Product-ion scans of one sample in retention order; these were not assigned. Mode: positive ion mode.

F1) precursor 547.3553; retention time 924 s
487.300|100.0
530.393|99.1
505.228|57.7
529.635|18.7
207.964|7.9
425.419|5.5
407.385|5.4
538.390|5.1
163.939|4.9
489.347|4.3
209.047|3.6
460.280|3.4
488.260|3.2
343.275|3.2

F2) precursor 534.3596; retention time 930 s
377.177|100.0
376.174|82.4
433.240|33.1
375.171|17.9
432.236|17.1
320.112|12.5
321.115|8.9
319.108|4.6
489.301|4.2
140.003|1.4
480.249|1.4
95.035|1.4
369.396|1.3
250.009|1.2

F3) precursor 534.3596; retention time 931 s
489.352|100.0
488.435|19.1
433.292|15.6
432.296|7.4
487.766|2.1
490.128|1.3
534.361|1.3
431.349|1.3

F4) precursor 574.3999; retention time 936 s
487.411|100.0
389.416|38.8
488.466|26.2
565.668|26.0
556.058|24.5
557.450|21.5
431.300|15.9
529.404|15.8
530.571|15.1
539.498|14.9
486.531|11.6
462.274|10.1
513.477|8.8
558.515|5.9

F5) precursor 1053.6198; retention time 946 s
509.371|100.0
995.254|92.8
546.369|83.9
993.694|75.3
995.867|64.5
998.534|56.4
941.449|51.4
567.372|48.1
1018.418|44.2
1035.605|36.6
785.336|31.2
828.705|27.2
545.434|27.0
728.511|25.2

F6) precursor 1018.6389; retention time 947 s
531.348|100.0
532.300|98.3
617.288|2.1
734.442|1.8
958.849|1.6
972.706|1.4
962.556|1.4
858.701|1.4
533.123|1.3
652.292|1.3
980.658|1.2
534.741|1.2
933.720|1.1
932.362|1.1

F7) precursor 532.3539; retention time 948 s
432.237|100.0
376.174|96.3
375.171|51.0
488.300|35.5
431.233|25.0
487.296|3.6
320.112|3.5
319.110|2.6
195.002|2.1
162.157|1.1
164.163|1.0
199.909|1.0

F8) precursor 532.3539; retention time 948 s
488.301|100.0
432.227|18.6
487.361|12.1
431.256|5.4
488.921|3.8

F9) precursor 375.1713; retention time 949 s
319.109|100.0
375.171|57.3
263.046|46.9
291.194|1.8

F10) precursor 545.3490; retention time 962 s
184.073|100.0
545.355|47.8
104.106|21.1
185.076|19.9
540.773|4.3
390.376|4.1
108.947|3.6
183.048|3.5
191.140|3.5
218.248|3.3
174.139|3.3

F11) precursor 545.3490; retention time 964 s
485.229|100.0
527.406|67.5
183.947|22.5
528.425|8.5
460.161|8.0
489.288|7.6
459.225|7.2
503.461|6.4
500.402|6.2
167.854|5.6
441.376|5.5
501.848|5.3
485.836|3.9
318.305|3.8

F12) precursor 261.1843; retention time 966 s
243.156|100.0
177.011|90.1
149.067|49.7
163.075|34.3
135.077|31.4
191.040|28.6
205.158|24.0
215.165|16.7
201.148|13.6
217.138|12.4
139.051|11.5
203.139|10.5
177.981|9.2
187.141|8.6

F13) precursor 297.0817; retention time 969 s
219.085|100.0
279.229|94.8
281.081|67.0
280.228|18.5
181.103|16.3
205.071|8.5
261.243|8.1
141.102|7.8
193.173|5.6
262.265|3.7
167.079|3.6
237.136|3.3
91.088|3.2
169.150|2.2

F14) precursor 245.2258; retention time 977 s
175.094|100.0
189.120|95.3
161.064|94.5
149.049|61.4
147.139|57.3
123.029|47.9
163.104|46.4
133.050|45.2
135.044|42.9
203.161|37.1
217.235|32.4
121.060|31.4
119.032|18.3
227.146|14.2

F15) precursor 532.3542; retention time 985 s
375.171|100.0
431.233|79.2
487.296|29.3
532.352|6.5
319.110|3.2
403.344|1.4
186.012|1.4
128.072|1.4
253.775|1.3

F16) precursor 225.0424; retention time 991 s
207.198|100.0
209.139|51.8
208.205|17.2
109.107|12.6
164.948|12.6
97.055|6.6
105.127|6.2
197.237|5.8
189.179|5.7
183.092|5.2
149.032|5.2
211.062|5.0
141.086|4.9
125.168|4.7

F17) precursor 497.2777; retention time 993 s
441.210|100.0
442.215|18.8
479.463|6.9
437.396|5.0
385.203|1.9
439.276|1.7
480.429|1.3
461.287|1.1

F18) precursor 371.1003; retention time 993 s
195.036|100.0
285.009|65.0
116.968|42.1
266.999|33.1
355.070|11.4
281.051|10.7
268.950|8.7
128.953|7.8
299.065|5.1
105.032|4.8
341.901|3.8
165.938|3.8
113.950|3.6

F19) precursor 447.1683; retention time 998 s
391.115|100.0
335.141|93.4
259.011|18.7
279.063|18.3
271.212|16.0
289.087|15.6
429.235|14.9
223.122|11.6
215.202|11.2
141.114|9.6
431.260|8.3
241.199|7.1
392.096|5.4
307.210|5.1

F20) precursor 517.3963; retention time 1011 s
431.336|100.0
517.396|30.2
388.281|23.2
363.273|23.0
140.107|6.7
487.396|5.4
277.213|5.1
461.333|4.5
98.096|3.1
444.342|2.9
364.280|2.6
390.297|2.5
443.334|2.3
362.264|2.1

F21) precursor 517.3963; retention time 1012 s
431.344|100.0
487.430|43.6
364.266|23.5
461.345|21.4
499.426|7.6
362.277|6.1
390.440|5.6
363.328|4.7
500.409|2.4
444.435|2.1
430.311|2.0
377.409|1.7
388.235|1.5
459.354|1.3

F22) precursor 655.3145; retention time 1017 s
599.252|100.0
543.190|97.0
369.182|38.9
655.314|32.4
313.119|22.9
487.128|9.7
283.109|8.2
181.026|6.6
227.047|2.7
231.078|2.5
175.015|1.8
331.130|1.6
339.170|1.2
257.057|1.1

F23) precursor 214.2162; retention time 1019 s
197.228|100.0
196.237|49.5
158.136|30.7
114.096|20.3
156.142|18.1
172.068|17.4
85.082|15.7
87.892|13.7
169.189|10.7
111.090|9.0
161.124|8.9
157.111|8.0
149.108|7.0
187.060|6.2

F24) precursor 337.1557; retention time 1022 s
319.303|100.0
301.308|12.8
291.201|12.5
279.180|9.8
109.146|8.7
215.193|8.3
224.942|7.1
126.911|7.1
253.086|6.6
278.346|6.4
267.135|5.7
263.217|5.3
320.302|4.9
123.091|4.9

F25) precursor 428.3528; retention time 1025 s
98.984|100.0
341.017|39.0
208.953|36.0
359.029|26.6
343.221|22.3
149.045|17.6
128.953|8.8
111.044|7.8
147.105|6.5
350.929|5.7
350.905|5.4

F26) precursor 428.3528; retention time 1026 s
355.050|100.0
318.933|74.1
299.244|69.8
410.369|54.7
341.026|52.7
411.271|44.7
383.265|23.6
243.125|19.0
270.195|18.5
343.260|16.9
209.018|11.9
370.432|11.2
269.179|9.3
358.973|8.0

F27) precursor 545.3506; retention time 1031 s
485.338|100.0
527.447|53.7
528.532|52.9
500.410|47.2
441.280|37.7
487.355|23.6
460.279|20.9
459.344|16.7
184.098|16.6
501.169|15.6
529.706|13.8
482.387|12.9
503.570|11.4
457.316|11.0

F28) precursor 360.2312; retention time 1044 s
342.422|100.0
343.305|55.1
274.940|48.6
324.259|28.9
302.214|21.7
315.364|21.2
297.343|19.4
332.150|18.2
276.108|13.2
350.810|12.8
305.312|12.4
277.691|11.3
303.362|10.8
345.705|10.5

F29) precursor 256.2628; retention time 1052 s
238.230|100.0
239.120|85.2
215.116|30.9
214.185|30.1
196.107|19.7
200.084|18.7
211.094|15.3
196.966|13.0
99.081|11.9
154.134|11.9
201.181|10.6
139.143|10.3
199.103|9.9
229.267|9.5

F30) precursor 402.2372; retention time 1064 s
384.196|100.0
385.333|72.2
318.229|46.5
357.266|46.0
342.169|40.6
283.289|40.4
317.209|32.1
343.070|29.8
339.249|27.0
345.137|26.2
344.335|24.9
346.310|20.3
360.308|17.3
361.295|13.3

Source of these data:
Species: Homo sapiens
Acquired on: LTQ Orbitrap Velos
Study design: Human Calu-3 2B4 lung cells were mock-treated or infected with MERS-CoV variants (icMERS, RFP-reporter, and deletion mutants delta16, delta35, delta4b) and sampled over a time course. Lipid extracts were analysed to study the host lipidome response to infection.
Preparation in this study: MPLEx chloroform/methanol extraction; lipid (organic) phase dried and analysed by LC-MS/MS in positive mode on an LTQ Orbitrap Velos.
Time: 12 hours
Method: lipidomics, positive mode
Material: Calu-3 2B4 cells
Treatment: MERS-CoV delta16 mutant infection
Data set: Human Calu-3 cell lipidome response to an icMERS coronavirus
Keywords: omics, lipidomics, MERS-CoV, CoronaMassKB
